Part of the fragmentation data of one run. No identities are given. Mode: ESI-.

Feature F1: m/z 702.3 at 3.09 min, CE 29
626.3	100.0
670.2	87.0
684.3	38.0
487.3	33.1
519.3	29.2
671.3	21.6
627.3	20.8
685.3	9.0
520.4	5.1
488.3	4.6
517.3	4.3
582.3	4.2
658.3	4.0
608.4	3.8

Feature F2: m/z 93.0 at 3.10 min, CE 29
92.7	100.0
73.9	0.4
61.0	0.3
59.9	0.2
90.9	0.1
61.9	0.1

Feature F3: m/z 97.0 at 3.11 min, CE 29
96.8	100.0
52.8	1.9

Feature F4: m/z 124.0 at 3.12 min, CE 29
79.7	100.0
61.7	95.5
123.8	59.4
104.8	22.4
103.7	11.6
60.8	7.6
91.7	7.4
92.8	4.9
59.7	4.8
90.7	3.4
80.8	2.5
96.9	2.4

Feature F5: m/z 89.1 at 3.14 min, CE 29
88.8	100.0
74.9	0.3
59.0	0.2

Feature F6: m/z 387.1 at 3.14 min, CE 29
161.0	100.0
207.1	64.5
178.8	58.1
225.0	41.6
142.9	14.4
159.0	9.5
118.8	6.4
369.3	6.4
189.1	4.4
112.8	3.5
328.8	3.1
130.9	3.0
163.0	2.6
124.9	2.4

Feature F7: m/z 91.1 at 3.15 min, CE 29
90.7	100.0

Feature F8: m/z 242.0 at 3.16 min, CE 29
224.9	100.0
225.9	4.3

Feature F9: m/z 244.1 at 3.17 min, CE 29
226.9	100.0
225.8	8.3
227.9	6.5

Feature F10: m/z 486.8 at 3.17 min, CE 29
242.0	100.0
243.9	84.0
243.3	18.9
225.0	5.5
227.1	4.3

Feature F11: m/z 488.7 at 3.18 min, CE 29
243.9	100.0
241.9	83.5
243.1	41.5
244.9	30.8
225.0	2.0

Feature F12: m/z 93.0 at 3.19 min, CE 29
92.7	100.0
72.9	0.3

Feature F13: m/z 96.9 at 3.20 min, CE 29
96.7	100.0
52.6	3.3

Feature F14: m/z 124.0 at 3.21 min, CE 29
61.8	100.0
79.7	71.0
123.8	42.6
104.9	28.5
103.9	10.8
91.9	7.4
90.9	6.3
92.8	5.1
105.9	3.4
78.7	2.5

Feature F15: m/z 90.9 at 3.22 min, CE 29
90.7	100.0
59.9	0.3
72.9	0.1

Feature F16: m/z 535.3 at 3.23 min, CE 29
503.3	100.0
504.2	19.1
517.2	8.8
435.3	2.1

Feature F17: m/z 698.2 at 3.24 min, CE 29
666.4	100.0
667.4	26.8

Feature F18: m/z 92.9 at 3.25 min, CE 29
92.8	100.0
91.9	5.1

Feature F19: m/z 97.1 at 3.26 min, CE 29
96.7	100.0
52.7	2.9

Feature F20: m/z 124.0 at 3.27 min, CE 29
61.6	100.0
79.6	70.8
123.9	53.9
104.9	21.7
90.8	5.7
91.9	4.9
105.8	4.8
59.1	4.5
103.7	4.5
92.8	4.0
59.9	2.7

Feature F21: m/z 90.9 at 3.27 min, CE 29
90.7	100.0
70.9	0.2
61.0	0.1

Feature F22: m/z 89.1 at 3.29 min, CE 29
88.7	100.0
87.7	11.0

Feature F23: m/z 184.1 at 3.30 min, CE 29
166.0	100.0
88.8	99.9
164.7	95.5
141.0	46.5
139.0	46.4
146.9	43.4
123.0	33.9
140.0	32.9
155.0	32.6
121.0	31.8
166.8	27.6
145.9	23.8
124.0	21.5
91.8	21.2

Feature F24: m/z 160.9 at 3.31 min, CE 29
116.9	100.0
130.9	61.4
132.9	57.0
161.1	43.8
112.8	31.7
72.8	30.7
116.3	23.3
88.8	22.7
100.9	20.5
96.8	18.1
143.0	14.9
84.7	12.7
130.1	12.6
98.8	12.5

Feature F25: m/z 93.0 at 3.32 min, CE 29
92.8	100.0
91.9	3.5

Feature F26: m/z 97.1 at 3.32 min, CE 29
52.7	100.0

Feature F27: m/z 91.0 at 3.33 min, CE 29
90.8	100.0
75.0	0.1

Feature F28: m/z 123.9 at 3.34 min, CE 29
61.7	100.0
79.8	66.2
123.9	33.3
104.8	24.2
79.1	20.3
103.8	7.4
92.9	5.4
105.9	4.5
91.9	3.1
59.8	2.6

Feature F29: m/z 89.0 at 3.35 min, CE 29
88.8	100.0
87.8	13.8

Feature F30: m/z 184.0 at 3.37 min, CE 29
165.0	100.0
165.9	88.1
88.8	66.6
139.0	66.5
154.9	34.9
123.9	33.6
120.9	28.4
147.1	28.4
115.0	26.7
139.8	26.4
146.0	26.4
140.9	24.7
90.8	24.0
166.7	18.5

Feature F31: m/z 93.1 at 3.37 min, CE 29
92.8	100.0
73.9	0.2
61.9	0.1
71.9	0.1

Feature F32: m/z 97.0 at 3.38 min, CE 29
96.7	100.0
52.7	2.7

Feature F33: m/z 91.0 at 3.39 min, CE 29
90.7	100.0
71.9	0.1

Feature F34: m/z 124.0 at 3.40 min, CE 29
79.7	100.0
61.8	98.2
123.7	58.4
104.8	37.1
103.9	15.6
91.8	8.1
106.0	6.6
91.0	4.8
92.8	4.6
94.1	2.4
96.8	2.3
59.7	2.3

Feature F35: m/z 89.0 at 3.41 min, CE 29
88.9	100.0
87.9	18.4

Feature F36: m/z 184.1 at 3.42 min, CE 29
164.9	100.0
88.9	93.1
166.0	88.7
138.8	71.3
146.0	48.4
120.9	42.7
140.9	41.6
139.9	35.0
154.1	28.7
170.6	22.8
146.9	20.6
132.9	20.6
123.9	18.8
131.9	18.5

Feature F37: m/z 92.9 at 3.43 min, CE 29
92.8	100.0
72.9	0.4
60.9	0.3
90.9	0.3
60.0	0.2
61.9	0.1

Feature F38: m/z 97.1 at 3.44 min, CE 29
96.7	100.0
52.7	3.1

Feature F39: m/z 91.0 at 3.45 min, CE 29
90.8	100.0
89.9	8.7

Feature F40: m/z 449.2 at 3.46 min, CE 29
240.9	100.0
257.0	63.9
238.9	19.2
259.1	5.3
242.0	4.9
258.0	3.0
138.9	2.8
275.1	2.4

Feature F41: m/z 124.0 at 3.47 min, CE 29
61.7	100.0
79.6	89.8
123.9	62.9
105.0	37.5
103.8	12.4
59.9	8.8
91.8	6.5
90.8	6.2
92.8	6.1
105.8	4.9
61.0	4.6
96.9	2.0

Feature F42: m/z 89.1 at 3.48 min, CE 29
88.7	100.0
87.8	13.6

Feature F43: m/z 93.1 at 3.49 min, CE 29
92.8	100.0
60.9	0.3

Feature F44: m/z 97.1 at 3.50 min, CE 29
96.7	100.0
52.7	3.2

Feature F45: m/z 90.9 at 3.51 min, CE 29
90.8	100.0
88.9	0.5
71.0	0.2

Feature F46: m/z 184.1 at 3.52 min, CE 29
88.7	100.0
165.9	94.2
164.9	66.2
139.0	41.7
146.9	39.8
141.1	36.9
155.0	28.0
140.0	25.4
146.1	24.0
120.8	21.2
123.9	20.6
170.9	19.7
119.9	19.0
91.8	17.6

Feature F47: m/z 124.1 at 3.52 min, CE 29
79.6	100.0
61.7	94.8
123.7	66.8
105.0	34.1
103.7	17.6
92.8	13.2
59.7	12.0
91.8	7.4
105.9	7.3
96.8	3.4
78.0	2.2
90.8	2.2

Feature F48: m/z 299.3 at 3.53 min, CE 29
201.0	100.0
183.0	82.2
263.1	65.5
281.0	39.5
219.1	35.4
142.9	29.7
181.0	28.6
148.9	24.5
165.0	17.6
154.9	17.1
192.9	13.5
211.1	12.5
202.1	11.9
264.2	11.7

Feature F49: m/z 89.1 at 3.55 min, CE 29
88.9	100.0
87.8	10.8

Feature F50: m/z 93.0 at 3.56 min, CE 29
92.8	100.0
63.0	0.1

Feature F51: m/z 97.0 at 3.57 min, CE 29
96.7	100.0
52.7	3.2

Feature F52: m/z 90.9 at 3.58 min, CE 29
90.7	100.0
71.9	0.3
72.9	0.1

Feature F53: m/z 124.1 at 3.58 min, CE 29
61.8	100.0
79.7	82.0
124.0	56.8
104.7	29.0
103.9	9.4
59.7	8.4
91.8	6.4
91.0	5.8
106.0	5.6
93.0	3.3

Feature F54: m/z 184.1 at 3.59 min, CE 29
88.9	100.0
164.9	61.9
166.0	60.7
140.9	58.4
138.9	55.9
145.9	40.6
140.1	34.2
91.0	26.1
120.9	24.4
155.0	22.6
146.9	22.1
114.8	19.5
132.9	16.2
120.0	16.1

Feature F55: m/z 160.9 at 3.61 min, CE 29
116.9	100.0
130.9	66.0
132.8	60.7
161.0	29.5
112.8	26.5
72.8	24.5
100.7	21.7
142.7	20.6
88.8	19.5
114.8	14.2
96.8	12.4
82.8	12.3
84.7	6.6
58.8	5.9

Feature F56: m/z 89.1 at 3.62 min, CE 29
88.8	100.0
76.0	0.1

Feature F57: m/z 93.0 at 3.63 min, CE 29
92.7	100.0
73.9	0.2
73.0	0.2
59.9	0.1

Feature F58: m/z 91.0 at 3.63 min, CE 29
90.7	100.0
75.9	0.1
63.0	0.1
59.9	0.1

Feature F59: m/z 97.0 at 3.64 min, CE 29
96.8	100.0
52.8	3.5

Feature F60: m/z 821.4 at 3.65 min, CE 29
698.3	100.0
789.4	47.8
790.4	16.8
517.2	14.8
803.4	7.4
666.3	4.7
686.4	4.4
518.2	3.5
699.3	2.2

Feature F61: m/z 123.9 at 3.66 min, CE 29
61.8	100.0
79.8	65.3
123.8	50.9
79.1	29.9
104.9	19.5
92.9	7.0
91.9	4.8
105.9	4.2
103.8	3.3
90.6	2.2
59.8	2.2

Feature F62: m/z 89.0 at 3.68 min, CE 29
88.7	100.0
76.0	0.1

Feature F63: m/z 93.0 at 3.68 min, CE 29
92.8	100.0
60.9	0.2
72.9	0.1

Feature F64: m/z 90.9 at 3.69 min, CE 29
90.8	100.0
70.9	0.2

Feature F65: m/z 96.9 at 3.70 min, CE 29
96.8	100.0
52.5	2.6

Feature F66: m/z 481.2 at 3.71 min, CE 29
449.2	100.0
450.1	18.9
173.1	8.7
307.1	7.8

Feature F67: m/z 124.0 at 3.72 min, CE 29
61.6	100.0
79.6	69.3
123.9	62.7
104.9	15.2
103.9	14.8
90.7	9.8
91.7	8.3
59.6	5.6
92.8	3.6
96.8	2.7

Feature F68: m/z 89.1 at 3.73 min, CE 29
88.8	100.0
58.9	0.2

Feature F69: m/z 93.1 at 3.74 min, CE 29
92.8	100.0
60.9	0.2
72.9	0.1
61.9	0.1

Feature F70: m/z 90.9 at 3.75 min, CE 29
90.8	100.0
58.9	0.2
72.0	0.1

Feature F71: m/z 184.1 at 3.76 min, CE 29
88.8	100.0
165.8	81.6
164.9	77.7
138.9	50.5
140.9	44.4
145.9	30.8
139.9	26.8
155.0	25.4
120.9	23.6
123.8	17.6
134.9	17.0
92.3	14.1
171.0	13.5
119.9	12.7

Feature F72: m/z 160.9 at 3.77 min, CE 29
116.7	100.0
132.8	90.9
130.8	84.7
100.7	32.7
112.8	27.6
72.7	27.1
161.0	24.3
143.0	19.5
96.8	17.6
88.9	15.0
114.8	12.1
84.8	10.3
58.8	9.8
82.8	9.7

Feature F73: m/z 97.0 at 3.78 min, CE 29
96.7	100.0
52.8	3.7

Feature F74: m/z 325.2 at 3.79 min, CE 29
307.1	100.0
263.2	60.4
279.1	30.2
308.1	20.2
264.1	11.4
289.2	9.1
280.2	5.8

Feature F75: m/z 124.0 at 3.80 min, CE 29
79.7	100.0
61.7	94.5
123.9	69.0
104.8	25.2
91.9	11.5
90.8	10.9
103.9	10.0
106.0	5.0
93.0	3.2

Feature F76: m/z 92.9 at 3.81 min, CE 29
92.8	100.0
60.9	0.2
74.0	0.1

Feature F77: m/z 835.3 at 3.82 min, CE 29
803.4	100.0
771.5	21.2
804.5	12.2
772.5	2.8
712.4	2.8

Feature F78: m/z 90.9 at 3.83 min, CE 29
90.8	100.0
60.0	0.1

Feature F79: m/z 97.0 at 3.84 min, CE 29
96.8	100.0
52.8	3.0

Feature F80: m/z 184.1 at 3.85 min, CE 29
88.7	100.0
165.9	87.3
164.8	72.1
139.0	59.7
146.9	44.8
140.0	33.8
90.8	30.8
119.8	27.9
141.0	24.7
120.9	24.5
146.0	22.7
91.7	22.4
155.0	22.3
145.1	19.6

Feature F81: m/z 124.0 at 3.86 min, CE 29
61.7	100.0
79.6	74.5
123.9	59.0
104.9	24.7
78.9	16.1
91.8	9.5
90.6	8.3
103.8	6.8
96.7	5.2
105.8	4.7
92.8	4.5
59.7	4.1
93.6	2.3
80.9	2.0

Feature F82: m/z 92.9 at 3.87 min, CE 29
92.7	100.0
90.9	0.1
62.0	0.1
71.0	0.1

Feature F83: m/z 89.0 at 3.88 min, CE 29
88.8	100.0
87.9	13.2

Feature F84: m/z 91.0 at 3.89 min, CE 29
90.8	100.0
89.0	0.6
76.9	0.2

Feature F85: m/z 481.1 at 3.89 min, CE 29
173.0	100.0
449.2	79.0
307.1	28.3
275.0	9.7
450.3	6.0
231.1	3.7
176.9	3.0
174.0	2.1
178.0	2.1

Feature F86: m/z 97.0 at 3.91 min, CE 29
96.8	100.0
52.7	3.3

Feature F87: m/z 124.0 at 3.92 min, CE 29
61.7	100.0
79.5	80.2
123.8	50.5
104.8	12.5
91.9	8.4
90.7	6.0
105.8	3.5
59.9	3.3
96.9	3.3
103.9	3.2
92.8	3.2

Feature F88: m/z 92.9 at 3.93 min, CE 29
92.7	100.0
64.9	0.1

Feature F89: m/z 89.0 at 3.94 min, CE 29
88.8	100.0
74.9	0.2
75.9	0.2

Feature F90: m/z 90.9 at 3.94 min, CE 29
90.7	100.0
89.1	1.1
70.9	0.3
76.9	0.2
73.0	0.1

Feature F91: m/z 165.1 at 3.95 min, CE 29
149.0	100.0
146.9	39.8
164.9	24.1
137.0	20.4
136.2	14.9
149.9	12.7
120.8	11.2
132.9	10.1
92.9	8.6
101.8	7.5
100.9	6.8
73.9	6.5
74.8	6.2
102.8	5.9

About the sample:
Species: Nicotiana tabacum
Material: leaf
Method: LC-MS negative ion mode, Thermo LTQ
Strain: White Burley
Title: M-CMV infected Nicotiana tabacum
